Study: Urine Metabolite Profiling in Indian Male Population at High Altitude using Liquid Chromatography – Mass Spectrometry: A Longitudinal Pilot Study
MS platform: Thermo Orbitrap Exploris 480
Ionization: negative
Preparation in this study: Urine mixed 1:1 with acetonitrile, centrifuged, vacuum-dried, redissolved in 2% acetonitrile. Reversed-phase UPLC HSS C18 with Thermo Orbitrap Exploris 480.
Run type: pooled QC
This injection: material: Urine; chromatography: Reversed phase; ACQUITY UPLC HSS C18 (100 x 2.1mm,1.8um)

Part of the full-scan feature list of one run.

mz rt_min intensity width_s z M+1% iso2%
186.999 6.29 1.1e7 9 - - -
447.222 6.29 1.1e7 6 1 30 -
266.963 6.29 6.4e6 9 - - -
535.147 6.29 4.7e6 7 - - -
546.211 6.29 4.5e6 5 - - -
802.127 6.29 4.1e6 6 - - -
617.225 6.29 3.4e6 6 - - -
645.184 6.29 3.3e6 13 - - -
418.153 6.29 2.9e6 4 - - -
129.019 6.29 2.7e6 30 - - -
651.230 6.29 2.4e6 18 - - -
636.203 6.29 2.2e6 14 - - -
370.095 6.30 1.7e7 5 - - -
287.149 6.30 1.4e7 4 - - -
397.002 6.30 1.0e7 13 1 22 -
399.165 6.30 9.3e6 6 - - -
671.199 6.30 4.4e6 4 - - -
483.186 6.30 3.5e6 4 - - -
383.043 6.30 2.5e6 4 - - -
215.092 6.32 1.7e7 6 1 12 -
219.123 6.32 1.6e7 6 1 19 -
627.173 6.32 1.0e7 5 1 31 -
206.082 6.32 9.6e6 6 - - -
589.194 6.32 9.4e6 9 1 39 -
343.139 6.32 8.2e6 5 - - -
397.112 6.32 8.1e6 6 - - -
531.152 6.32 5.5e6 6 1 29 -
195.810 6.32 5.3e6 9 - - -
523.147 6.32 5.0e6 6 - - -
609.184 6.32 5.0e6 11 - - -
585.126 6.32 4.9e6 7 1 51 -
605.153 6.32 4.5e6 6 - - -
199.804 6.32 4.5e6 10 - - -
603.137 6.32 4.0e6 6 - - -
171.102 6.32 3.2e6 4 - - -
335.170 6.32 2.5e6 16 - - -
230.996 6.34 1.6e7 6 - - -
264.087 6.34 1.2e7 5 - - -
227.128 6.34 1.1e7 8 - - -
246.076 6.34 8.6e6 5 - - -
197.807 6.34 7.1e6 10 - - -
335.134 6.34 6.8e6 6 - - -
593.189 6.34 6.6e6 17 1 30 -
283.118 6.34 6.5e6 4 - - -
619.205 6.34 5.3e6 31 - - -
256.118 6.34 4.0e6 7 - - -
320.153 6.34 3.9e6 4 - - -
242.996 6.34 3.6e6 5 - - -
177.040 6.34 2.9e6 7 - - -
164.071 6.34 2.8e6 4 - - -
651.194 6.34 2.7e6 5 - - -
579.210 6.34 2.2e6 4 - - -
163.040 6.34 2.2e6 6 - - -
631.168 6.35 1.7e7 6 1 31 -
617.189 6.35 1.0e7 12 1 23 -
452.100 6.35 8.8e6 5 - - -
209.081 6.35 5.9e6 5 - - -
189.013 6.35 4.3e6 9 - - -
259.027 6.35 4.2e6 7 - - -
581.189 6.35 3.4e6 12 - - -
567.210 6.35 3.3e6 13 - - -
605.189 6.35 3.2e6 17 - - -
719.275 6.35 3.1e6 6 - - -
391.142 6.35 2.5e6 10 - - -
611.199 6.35 2.4e6 5 - - -
639.230 6.35 2.3e6 4 - - -
282.134 6.35 2.2e6 6 - - -
549.163 6.37 1.8e7 6 1 25 -
261.133 6.37 1.2e7 7 1 16 -
571.147 6.37 9.3e6 9 - - -
430.116 6.37 8.0e6 5 - - -
555.236 6.37 7.8e6 5 - - -
589.158 6.37 7.5e6 10 - - -
403.196 6.37 6.8e6 7 - - -
367.222 6.37 6.4e6 5 - - -
591.210 6.37 6.0e6 7 1 40 -
615.173 6.37 5.8e6 13 - - -
647.163 6.37 5.4e6 10 1 36 -
695.202 6.37 5.3e6 5 - - -
548.215 6.37 4.1e6 8 - - -
148.076 6.37 3.8e6 5 - - -
353.087 6.37 3.3e6 5 - - -
385.113 6.37 3.3e6 9 - - -
718.218 6.37 3.2e6 10 - - -
379.196 6.37 3.1e6 12 - - -
721.290 6.37 2.9e6 5 - - -
313.092 6.37 2.7e6 4 - - -
657.232 6.37 2.7e6 9 - - -
561.163 6.37 2.5e6 19 - - -
443.118 6.37 2.4e6 4 - - -
317.160 6.37 2.1e6 22 - - -
187.002 6.39 1.7e7 8 - - -
175.097 6.39 1.3e7 3 - - -
245.012 6.39 1.3e7 7 - - -
653.210 6.39 6.9e6 7 1 42 -
455.147 6.39 6.1e6 9 - - -
601.157 6.39 4.4e6 6 - - -
535.183 6.39 4.0e6 8 - - -
723.195 6.39 2.9e6 4 - - -
355.138 6.39 2.8e6 12 - - -
607.205 6.39 2.5e6 15 - - -
229.107 6.40 1.0e7 5 - - -
557.258 6.40 9.0e6 4 - - -
635.200 6.40 6.9e6 16 - - -
421.170 6.40 6.9e6 10 - - -
745.272 6.40 6.0e6 5 - - -
770.185 6.40 4.7e6 3 - - -
183.102 6.40 4.5e6 6 - - -
441.157 6.40 3.2e6 4 - - -
293.015 6.40 3.2e6 5 - - -
469.217 6.40 2.7e6 8 - - -
145.050 6.40 2.2e6 66 - - -
217.017 6.42 1.0e7 7 - - -
582.171 6.42 8.1e6 6 1 21 -
203.128 6.42 6.4e6 5 - - -
328.085 6.42 6.0e6 5 - - -
164.035 6.42 5.7e6 5 - - -
123.081 6.42 5.5e6 4 - - -
393.175 6.42 3.8e6 13 - - -
246.051 6.42 3.8e6 6 - - -
617.152 6.42 3.7e6 5 - - -
618.204 6.42 3.1e6 5 - - -
370.059 6.42 2.8e6 5 - - -
353.123 6.42 2.6e6 15 - - -
254.996 6.42 2.4e6 4 - - -
261.036 6.42 2.3e6 4 - - -
621.183 6.42 2.2e6 15 - - -
755.296 6.43 1.4e7 3 - - -
459.149 6.43 1.3e7 9 1 20 -
465.196 6.43 1.2e7 7 1 22 -
435.186 6.43 7.3e6 6 - - -
615.210 6.43 6.2e6 12 1 38 -
633.184 6.43 5.4e6 16 1 32 -
623.200 6.43 3.8e6 9 - - -
372.147 6.43 3.3e6 4 - - -
298.002 6.43 2.5e6 6 - - -
825.337 6.43 2.5e6 4 - - -
402.184 6.43 2.4e6 13 - - -
807.363 6.43 2.4e6 4 - - -
445.170 6.45 1.4e7 11 1 30 8
561.126 6.45 1.1e7 4 - - -
259.118 6.45 9.4e6 5 - - -
533.168 6.45 6.1e6 17 - - -
631.204 6.45 5.8e6 12 - - -
281.139 6.45 5.4e6 5 - - -
443.155 6.45 5.0e6 24 - - -
469.152 6.45 4.6e6 4 - - -
257.102 6.45 4.3e6 6 - - -
139.076 6.45 3.8e6 5 - - -
557.132 6.45 3.6e6 10 - - -
242.111 6.45 2.7e6 8 - - -
735.269 6.45 2.7e6 4 - - -
819.327 6.45 2.4e6 4 - - -
613.194 6.45 2.3e6 7 - - -
181.087 6.45 2.3e6 18 - - -
308.116 6.45 2.3e6 10 - - -
181.050 6.45 2.2e6 18 - - -
421.207 6.45 2.1e6 9 - - -
591.174 6.47 1.6e7 7 1 31 -
345.118 6.47 1.6e7 5 - - -
255.123 6.47 1.3e7 4 - - -
273.133 6.47 9.0e6 5 - - -
343.139 6.47 9.0e6 7 1 20 -
217.144 6.47 8.5e6 5 - - -
427.159 6.47 8.4e6 13 1 28 -
355.102 6.47 8.0e6 7 - - -
262.111 6.47 7.1e6 5 - - -
551.179 6.47 5.7e6 9 - - -
304.121 6.47 5.1e6 7 - - -
372.111 6.47 4.2e6 5 - - -
357.154 6.47 3.8e6 14 - - -
360.111 6.47 3.6e6 4 - - -
419.108 6.47 3.4e6 7 - - -
311.076 6.47 3.0e6 5 - - -
433.170 6.47 3.0e6 20 - - -
236.092 6.48 1.3e7 4 - - -
349.149 6.48 1.1e7 5 - - -
248.092 6.48 9.8e6 4 - - -
405.121 6.48 5.5e6 5 - - -
330.101 6.48 4.7e6 14 - - -
342.155 6.48 4.7e6 6 - - -
381.118 6.48 4.2e6 21 - - -
259.064 6.48 3.8e6 6 - - -
529.137 6.48 3.6e6 6 - - -
301.128 6.48 2.5e6 20 - - -
306.137 6.48 2.4e6 4 - - -
401.107 6.48 2.3e6 6 - - -
233.012 6.50 1.9e7 6 - - -
627.173 6.50 1.4e7 6 1 34 25
287.149 6.50 1.3e7 9 - - -
472.236 6.50 1.1e7 4 1 18 -
457.170 6.50 9.8e6 6 1 14 -
389.126 6.50 7.6e6 7 - - -
246.991 6.50 6.5e6 4 - - -
573.163 6.50 3.3e6 21 - - -
368.080 6.50 3.2e6 5 - - -
331.121 6.50 2.9e6 9 - - -
561.199 6.50 2.2e6 15 - - -
347.170 6.52 1.6e7 15 1 18 -
491.192 6.52 7.4e6 5 1 27 -
